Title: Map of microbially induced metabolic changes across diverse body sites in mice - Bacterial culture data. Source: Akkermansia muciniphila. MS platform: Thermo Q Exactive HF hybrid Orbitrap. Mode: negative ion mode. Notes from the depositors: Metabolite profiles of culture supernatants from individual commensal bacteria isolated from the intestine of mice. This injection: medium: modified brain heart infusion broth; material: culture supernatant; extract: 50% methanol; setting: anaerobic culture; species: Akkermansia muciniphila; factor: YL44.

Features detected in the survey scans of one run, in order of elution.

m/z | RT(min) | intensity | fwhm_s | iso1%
198.863 | 0.73 | 9.7e4 | 4 | -
94.004 | 0.73 | 8.5e4 | 4 | -
194.905 | 0.73 | 7.7e4 | 3 | -
232.931 | 0.73 | 4.8e4 | 7 | 16
100.946 | 0.73 | 3.4e4 | 3 | -
193.929 | 0.73 | 2.9e4 | 4 | -
176.874 | 0.73 | 2.8e4 | 4 | -
230.868 | 0.73 | 2.7e4 | 7 | -
307.879 | 0.73 | 2.5e4 | 3 | -
300.782 | 0.73 | 2.1e4 | 4 | 31
229.936 | 0.73 | 2.0e4 | 8 | -
220.813 | 0.73 | 1.6e4 | 4 | -
331.855 | 0.73 | 1.3e4 | 6 | -
135.019 | 0.73 | 1.2e4 | 3 | -
415.694 | 0.73 | 1.2e4 | 6 | 40
499.624 | 0.73 | 9.8e3 | 4 | -
188.941 | 0.73 | 9.3e3 | 9 | -
118.926 | 0.74 | 5.3e4 | 7 | -
399.700 | 0.74 | 5.1e4 | 6 | -
416.702 | 0.74 | 3.7e4 | 4 | 44
400.700 | 0.74 | 2.4e4 | 6 | -
284.840 | 0.74 | 1.3e4 | 5 | -
257.855 | 0.74 | 1.2e4 | 6 | -
328.777 | 0.74 | 1.2e4 | 5 | -
169.904 | 0.74 | 1.1e4 | 3 | -
397.705 | 0.74 | 1.0e4 | 5 | -
327.118 | 0.74 | 9.3e3 | 6 | -
186.924 | 0.75 | 2.1e4 | 3 | -
140.931 | 0.75 | 1.7e4 | 3 | -
314.783 | 0.75 | 1.0e4 | 5 | -
183.929 | 0.75 | 1.0e4 | 3 | -
316.777 | 0.76 | 5.8e4 | 6 | 31
226.829 | 0.76 | 5.3e4 | 5 | -
218.851 | 0.76 | 9.4e3 | 5 | -
275.832 | 0.78 | 6.3e4 | 5 | -
57.975 | 0.78 | 1.9e4 | 6 | -
154.980 | 0.78 | 1.6e4 | 3 | -
234.927 | 0.78 | 1.1e4 | 4 | -
256.845 | 0.78 | 9.5e3 | 5 | -
183.897 | 0.79 | 6.8e4 | 5 | -
217.853 | 0.79 | 3.6e4 | 7 | 8
277.830 | 0.79 | 2.7e4 | 5 | -
299.775 | 0.79 | 2.6e4 | 7 | 32
137.904 | 0.79 | 2.6e4 | 4 | -
185.895 | 0.79 | 2.4e4 | 5 | -
206.903 | 0.79 | 2.1e4 | 4 | -
185.894 | 0.79 | 1.7e4 | 5 | -
139.903 | 0.79 | 1.1e4 | 4 | -
224.802 | 0.80 | 9.3e4 | 5 | -
61.988 | 0.80 | 7.8e4 | 8 | -
178.880 | 0.80 | 7.3e4 | 4 | -
318.736 | 0.80 | 6.5e4 | 9 | -
249.807 | 0.80 | 6.1e4 | 4 | -
157.871 | 0.80 | 4.8e4 | 4 | -
121.913 | 0.80 | 4.4e4 | 3 | -
157.870 | 0.80 | 3.6e4 | 4 | -
180.878 | 0.80 | 3.3e4 | 3 | -
226.801 | 0.80 | 3.1e4 | 5 | -
129.936 | 0.80 | 2.5e4 | 8 | -
190.841 | 0.80 | 2.5e4 | 3 | -
234.831 | 0.80 | 2.4e4 | 3 | -
93.009 | 0.80 | 2.2e4 | 7 | -
152.925 | 0.80 | 2.2e4 | 4 | -
294.830 | 0.80 | 2.0e4 | 7 | -
98.906 | 0.80 | 1.7e4 | 4 | -
214.858 | 0.80 | 1.7e4 | 5 | -
231.032 | 0.80 | 1.6e4 | 3 | -
226.799 | 0.80 | 1.4e4 | 5 | -
235.895 | 0.80 | 1.2e4 | 5 | -
228.797 | 0.80 | 1.1e4 | 4 | -
409.309 | 0.80 | 1.1e4 | 8 | 25
180.865 | 0.80 | 1.1e4 | 3 | -
137.966 | 0.80 | 9.5e3 | 3 | -
154.923 | 0.80 | 9.5e3 | 3 | -
108.935 | 0.81 | 8.3e4 | 5 | -
217.016 | 0.81 | 8.1e4 | 3 | -
138.019 | 0.81 | 6.2e4 | 3 | -
110.933 | 0.81 | 3.6e4 | 5 | -
151.947 | 0.81 | 3.5e4 | 4 | -
215.001 | 0.81 | 3.2e4 | 4 | -
159.869 | 0.81 | 1.7e4 | 3 | -
121.029 | 0.81 | 1.5e4 | 5 | -
161.913 | 0.81 | 1.5e4 | 6 | -
64.945 | 0.81 | 1.1e4 | 4 | -
172.040 | 0.81 | 9.8e3 | 8 | -
131.071 | 0.83 | 5.3e4 | 2 | -
106.041 | 0.83 | 1.7e4 | 8 | -
160.918 | 0.83 | 1.4e4 | 4 | -
293.174 | 0.83 | 1.1e4 | 3 | -
178.050 | 0.83 | 1.0e4 | 11 | -
189.920 | 0.84 | 5.2e4 | 3 | -
100.926 | 0.84 | 5.0e4 | 2 | -
454.983 | 0.84 | 4.0e4 | 2 | -
101.941 | 0.84 | 3.3e4 | 4 | -
97.931 | 0.84 | 2.8e4 | 9 | -
127.039 | 0.84 | 2.7e4 | 3 | -
187.097 | 0.84 | 2.5e4 | 3 | -
158.045 | 0.84 | 2.4e4 | 2 | -
145.931 | 0.84 | 2.2e4 | 3 | -
83.930 | 0.84 | 1.7e4 | 11 | -
136.051 | 0.84 | 1.4e4 | 5 | -
101.924 | 0.84 | 1.4e4 | 11 | -
83.025 | 0.85 | 8.8e4 | 2 | -
125.024 | 0.85 | 6.2e4 | 2 | -
117.055 | 0.85 | 4.3e4 | 3 | -
329.232 | 0.85 | 3.9e4 | 10 | 23
138.055 | 0.85 | 3.2e4 | 3 | -
124.040 | 0.85 | 1.8e4 | 4 | -
198.058 | 0.85 | 1.7e4 | 2 | -
173.081 | 0.85 | 1.7e4 | 4 | -
214.107 | 0.85 | 1.3e4 | 2 | -
212.910 | 0.85 | 1.0e4 | 10 | -
314.833 | 0.85 | 9.4e3 | 12 | -
110.024 | 0.87 | 2.9e4 | 5 | -
269.787 | 0.87 | 1.1e4 | 9 | -
334.744 | 0.88 | 1.1e4 | 3 | -
140.035 | 0.89 | 4.1e4 | 6 | 10
110.035 | 0.89 | 2.3e4 | 10 | -
162.055 | 0.89 | 2.1e4 | 10 | -
289.972 | 0.89 | 1.6e4 | 4 | -
440.968 | 0.90 | 3.4e4 | 2 | -
187.097 | 0.90 | 3.3e4 | 4 | -
323.097 | 0.90 | 2.6e4 | 3 | -
328.957 | 0.90 | 1.8e4 | 4 | -
214.086 | 0.90 | 1.7e4 | 5 | -
153.030 | 0.90 | 1.5e4 | 3 | -
225.112 | 0.90 | 1.2e4 | 7 | -
279.943 | 0.90 | 1.1e4 | 4 | -
261.977 | 0.90 | 1.1e4 | 3 | -
109.029 | 0.92 | 5.6e4 | 3 | -
153.019 | 0.92 | 2.5e4 | 3 | -
345.079 | 0.92 | 2.0e4 | 2 | -
245.006 | 0.92 | 2.0e4 | 3 | -
321.885 | 0.92 | 1.9e4 | 4 | -
114.019 | 0.92 | 1.9e4 | 2 | -
323.882 | 0.92 | 1.8e4 | 3 | -
305.967 | 0.92 | 1.8e4 | 4 | -
219.003 | 0.92 | 1.1e4 | 2 | -
261.970 | 0.92 | 1.1e4 | 2 | -
345.092 | 0.92 | 1.0e4 | 5 | -
299.087 | 0.92 | 9.3e3 | 6 | -
128.035 | 0.93 | 6.1e4 | 7 | -
100.926 | 0.93 | 5.6e4 | 11 | 4
202.964 | 0.93 | 4.6e4 | 4 | -
171.027 | 0.93 | 3.5e4 | 3 | -
157.967 | 0.93 | 2.4e4 | 3 | -
139.944 | 0.93 | 2.1e4 | 5 | -
87.008 | 0.93 | 1.8e4 | 11 | -
300.016 | 0.93 | 1.5e4 | 2 | -
244.849 | 0.93 | 1.4e4 | 5 | -
283.074 | 0.93 | 1.2e4 | 3 | -
157.930 | 0.93 | 1.1e4 | 3 | -
243.967 | 0.93 | 1.1e4 | 7 | -
159.065 | 0.93 | 1.1e4 | 6 | -
146.938 | 0.94 | 8.5e4 | 11 | -
83.025 | 0.94 | 7.4e4 | 7 | -
200.128 | 0.94 | 7.2e4 | 4 | 10
128.959 | 0.94 | 4.6e4 | 10 | -
133.014 | 0.94 | 3.5e4 | 5 | -
84.009 | 0.94 | 3.1e4 | 8 | -
197.044 | 0.94 | 2.7e4 | 4 | -
185.962 | 0.94 | 2.2e4 | 5 | -
137.024 | 0.94 | 2.1e4 | 7 | -
330.103 | 0.94 | 2.0e4 | 13 | 10
193.815 | 0.94 | 1.8e4 | 10 | -
309.144 | 0.94 | 1.7e4 | 5 | 17
118.924 | 0.94 | 1.6e4 | 13 | -
235.925 | 0.94 | 1.3e4 | 11 | -
246.846 | 0.94 | 1.2e4 | 7 | -
143.034 | 0.94 | 1.0e4 | 11 | -
131.034 | 0.95 | 6.3e4 | 5 | -
233.048 | 0.95 | 3.9e4 | 5 | -
201.801 | 0.95 | 3.4e4 | 9 | -
297.732 | 0.95 | 3.3e4 | 7 | 12
295.734 | 0.95 | 2.4e4 | 6 | 15
318.206 | 0.95 | 2.0e4 | 5 | 21
172.079 | 0.95 | 1.1e4 | 4 | -
137.035 | 0.97 | 2.9e4 | 14 | -
253.793 | 0.97 | 2.7e4 | 7 | -
243.898 | 0.97 | 2.1e4 | 5 | -
255.790 | 0.97 | 1.7e4 | 6 | -
182.988 | 0.97 | 1.5e4 | 6 | -
257.818 | 0.97 | 1.3e4 | 11 | -
245.895 | 0.97 | 1.2e4 | 4 | -
235.819 | 0.98 | 3.9e4 | 8 | -
201.956 | 0.98 | 3.0e4 | 6 | -
146.927 | 0.98 | 2.1e4 | 13 | -
119.034 | 0.98 | 2.1e4 | 5 | -
194.905 | 0.98 | 2.1e4 | 12 | -
71.014 | 0.98 | 1.6e4 | 5 | -
232.824 | 0.98 | 1.5e4 | 14 | -
155.011 | 0.98 | 1.4e4 | 5 | -
255.821 | 0.98 | 1.3e4 | 11 | -
237.816 | 0.98 | 1.2e4 | 14 | -
236.816 | 0.99 | 4.5e4 | 13 | -
207.050 | 0.99 | 3.8e4 | 8 | 7
155.865 | 0.99 | 3.0e4 | 10 | -
115.943 | 0.99 | 2.2e4 | 17 | -
124.040 | 0.99 | 1.7e4 | 5 | -
163.897 | 0.99 | 1.3e4 | 32 | -
